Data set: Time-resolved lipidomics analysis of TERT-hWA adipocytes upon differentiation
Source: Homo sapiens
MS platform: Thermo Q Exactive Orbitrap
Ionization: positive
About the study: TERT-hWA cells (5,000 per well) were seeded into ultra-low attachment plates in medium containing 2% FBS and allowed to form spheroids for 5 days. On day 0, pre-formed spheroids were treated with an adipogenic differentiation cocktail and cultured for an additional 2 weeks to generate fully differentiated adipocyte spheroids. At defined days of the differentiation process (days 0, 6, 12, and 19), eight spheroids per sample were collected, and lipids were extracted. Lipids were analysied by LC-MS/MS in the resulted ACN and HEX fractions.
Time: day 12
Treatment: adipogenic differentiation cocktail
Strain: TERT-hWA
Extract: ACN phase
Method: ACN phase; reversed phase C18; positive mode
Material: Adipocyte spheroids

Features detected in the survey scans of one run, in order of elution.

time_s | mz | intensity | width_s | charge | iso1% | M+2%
367 | 376.342 | 4.3e4 | 56 | - | - | -
367 | 538.800 | 3.7e4 | 131 | - | - | -
367 | 470.812 | 3.7e4 | 152 | - | - | -
367 | 282.835 | 3.6e4 | 48 | - | - | -
367 | 777.813 | 3.6e4 | 131 | - | - | -
367 | 536.453 | 3.0e4 | 32 | - | - | -
370 | 416.813 | 5.7e4 | 406 | - | - | -
370 | 508.857 | 4.9e4 | 123 | - | - | -
370 | 408.919 | 3.1e4 | 16 | - | - | -
372 | 490.345 | 1.2e5 | 51 | - | - | -
372 | 728.589 | 1.1e5 | 11 | - | - | -
372 | 428.839 | 4.7e4 | 160 | - | - | -
372 | 486.797 | 2.9e4 | 35 | - | - | -
372 | 504.399 | 2.7e4 | 16 | - | - | -
375 | 730.246 | 8.5e4 | 13 | - | - | -
375 | 990.668 | 5.1e4 | 19 | 1 | 68 | -
375 | 554.785 | 3.5e4 | 27 | - | - | -
375 | 350.987 | 3.4e4 | 61 | - | - | -
378 | 962.636 | 1.7e5 | 16 | 1 | 65 | -
378 | 684.563 | 1.3e5 | 8 | - | - | -
378 | 967.592 | 1.3e5 | 16 | 1 | 49 | -
378 | 572.847 | 1.1e5 | 278 | - | - | -
378 | 630.805 | 6.8e4 | 371 | - | - | -
378 | 293.173 | 4.7e4 | 232 | - | - | -
378 | 317.886 | 3.3e4 | 142 | - | - | -
378 | 288.956 | 3.3e4 | 32 | - | - | -
380 | 504.859 | 1.3e5 | 376 | - | - | -
380 | 844.794 | 3.0e4 | 48 | - | - | -
383 | 831.575 | 1.9e5 | 26 | 1 | 52 | 17
383 | 482.325 | 1.0e5 | 26 | 1 | 34 | -
383 | 859.607 | 1.0e5 | 19 | 1 | 61 | -
383 | 748.549 | 6.6e4 | 19 | - | - | -
383 | 495.834 | 3.3e4 | 110 | - | - | -
383 | 489.876 | 3.2e4 | 64 | - | - | -
383 | 564.815 | 2.9e4 | 88 | - | - | -
386 | 640.537 | 1.1e5 | 13 | - | - | -
386 | 746.534 | 5.6e4 | 19 | - | - | -
386 | 521.441 | 5.0e4 | 16 | - | - | -
386 | 276.879 | 4.1e4 | 168 | - | - | -
386 | 492.885 | 3.6e4 | 61 | - | - | -
386 | 283.226 | 3.1e4 | 91 | - | - | -
388 | 462.147 | 3.2e4 | 43 | - | - | -
388 | 368.872 | 3.1e4 | 48 | - | - | -
391 | 537.395 | 1.1e5 | 13 | - | - | -
391 | 332.916 | 4.4e4 | 238 | - | - | -
391 | 752.791 | 4.0e4 | 174 | - | - | -
391 | 324.327 | 3.8e4 | 19 | - | - | -
394 | 596.510 | 1.1e5 | 11 | - | - | -
394 | 505.863 | 7.2e4 | 299 | - | - | -
394 | 402.825 | 4.4e4 | 128 | - | - | -
394 | 332.243 | 3.4e4 | 118 | - | - | -
394 | 311.185 | 2.7e4 | 19 | - | - | -
396 | 604.449 | 1.4e5 | 11 | - | - | -
396 | 425.306 | 1.4e5 | 40 | 1 | 32 | -
396 | 407.334 | 3.0e4 | 45 | - | - | -
399 | 470.364 | 1.6e5 | 40 | 1 | 30 | -
399 | 399.348 | 3.5e4 | 21 | - | - | -
399 | 280.212 | 3.1e4 | 40 | - | - | -
399 | 418.810 | 2.5e4 | 29 | - | - | -
402 | 552.484 | 1.0e5 | 13 | - | - | -
402 | 340.212 | 3.0e4 | 13 | - | - | -
402 | 350.822 | 2.9e4 | 16 | - | - | -
404 | 634.448 | 9.8e4 | 11 | - | - | -
404 | 626.845 | 7.0e4 | 307 | - | - | -
404 | 555.177 | 3.2e4 | 27 | - | - | -
404 | 283.191 | 3.1e4 | 83 | - | - | -
407 | 845.591 | 3.9e4 | 16 | - | - | -
410 | 252.997 | 3.0e4 | 38 | - | - | -
412 | 508.458 | 1.1e5 | 16 | - | - | -
412 | 376.060 | 9.6e4 | 752 | - | - | -
412 | 480.841 | 8.6e4 | 371 | - | - | -
412 | 330.301 | 3.0e4 | 53 | - | - | -
415 | 360.324 | 1.4e5 | 11 | - | - | -
415 | 776.580 | 4.5e4 | 19 | - | - | -
415 | 300.254 | 4.1e4 | 235 | - | - | -
415 | 604.791 | 3.5e4 | 42 | - | - | -
415 | 385.184 | 2.8e4 | 40 | - | - | -
418 | 798.514 | 1.3e5 | 11 | - | - | -
418 | 648.463 | 7.7e4 | 11 | - | - | -
418 | 618.453 | 7.5e4 | 11 | - | - | -
420 | 409.234 | 4.7e4 | 238 | - | - | -
423 | 488.395 | 1.7e5 | 32 | 1 | 33 | 26
423 | 493.351 | 1.5e5 | 30 | 1 | 29 | -
423 | 326.342 | 1.1e5 | 48 | - | - | -
423 | 464.432 | 9.7e4 | 16 | - | - | -
423 | 509.325 | 5.7e4 | 24 | - | - | -
423 | 404.265 | 4.0e4 | 211 | - | - | -
426 | 516.427 | 2.0e5 | 19 | 1 | 33 | -
426 | 620.432 | 1.4e5 | 11 | - | - | -
426 | 300.217 | 1.1e5 | 70 | - | - | -
426 | 415.186 | 5.9e4 | 241 | - | - | -
426 | 352.233 | 5.1e4 | 238 | - | - | -
426 | 373.140 | 5.1e4 | 300 | - | - | -
426 | 350.218 | 5.0e4 | 439 | - | - | -
426 | 342.300 | 5.0e4 | 289 | - | - | -
426 | 373.070 | 4.2e4 | 214 | - | - | -
426 | 308.207 | 3.8e4 | 77 | - | - | -
426 | 421.889 | 3.0e4 | 37 | - | - | -
426 | 358.332 | 3.0e4 | 27 | - | - | -
426 | 348.202 | 3.0e4 | 16 | - | - | -
